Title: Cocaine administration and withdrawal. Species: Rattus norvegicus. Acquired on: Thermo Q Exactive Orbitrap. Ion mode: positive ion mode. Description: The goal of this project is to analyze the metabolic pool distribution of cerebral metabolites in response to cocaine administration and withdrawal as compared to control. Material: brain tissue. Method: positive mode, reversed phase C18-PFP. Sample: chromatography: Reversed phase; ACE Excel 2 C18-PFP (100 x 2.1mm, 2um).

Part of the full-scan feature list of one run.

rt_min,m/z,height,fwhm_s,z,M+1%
5.95,438.7,1.1e5,3,-,-
5.95,826.2,1.1e5,4,-,-
5.96,411.0,5.1e5,5,-,-
6.00,208.7,4.2e5,5,-,-
6.01,328.7,5.6e5,4,-,-
6.02,172.9,1.1e6,4,-,-
6.02,206.7,6.8e5,4,-,-
6.02,174.9,6.4e5,4,1,23
6.02,177.0,3.8e5,4,-,-
6.02,204.0,2.5e5,3,-,-
6.02,200.8,1.9e5,20,-,-
6.02,328.1,1.2e5,5,-,-
6.02,532.2,1.0e5,4,1,43
6.02,204.7,1.1e6,4,-,-
6.02,198.8,5.0e5,8,1,18
6.02,326.7,4.9e5,4,-,-
6.02,330.8,4.4e5,4,1,32
6.02,256.8,2.5e5,3,1,12
6.02,207.9,2.3e5,4,-,-
6.02,288.6,2.1e5,4,-,-
6.02,282.0,1.1e5,3,-,-
6.02,274.8,1.0e5,3,-,-
6.03,329.9,2.6e5,4,-,-
6.03,161.0,2.5e5,4,-,-
6.03,332.7,2.0e5,4,1,29
6.07,410.9,1.6e5,3,1,37
6.09,688.1,1.3e5,11,-,-
6.09,844.4,1.3e5,15,1,65
6.09,690.1,1.2e5,13,1,57
6.16,608.3,1.6e5,17,-,-
6.20,282.6,3.0e5,9,1,11
6.21,186.9,3.2e5,8,-,-
6.21,268.7,1.6e5,17,-,-
6.21,870.5,1.0e5,12,1,58
6.24,101.2,1.1e5,4,-,-
6.24,87.2,3.4e5,8,1,8
6.24,212.6,2.1e5,5,1,13
6.24,153.1,2.0e5,4,1,8
6.25,204.8,3.1e5,3,-,-
6.25,139.1,2.9e5,5,1,8
6.25,206.6,2.4e5,2,-,-
6.25,180.3,2.1e5,11,-,-
6.25,212.1,1.4e5,5,-,-
6.25,167.1,1.2e5,10,-,-
6.25,212.9,1.1e5,5,1,26
6.25,204.1,1.0e5,2,-,-
6.26,172.2,1.3e5,3,-,-
6.26,181.0,6.6e5,6,-,-
6.28,96.8,1.3e6,12,-,-
6.28,182.0,4.1e5,5,1,17
6.29,125.1,1.8e5,7,1,11
6.29,198.0,1.3e5,9,-,-
6.31,195.8,2.1e6,9,1,15
6.31,193.9,1.8e5,11,-,-
6.31,96.1,2.1e5,8,-,-
6.32,164.2,1.4e5,27,-,-
6.33,95.7,1.2e5,10,-,-
6.40,165.0,2.7e5,25,-,-
6.41,195.2,3.5e5,11,-,-
6.51,209.8,1.9e5,33,-,-
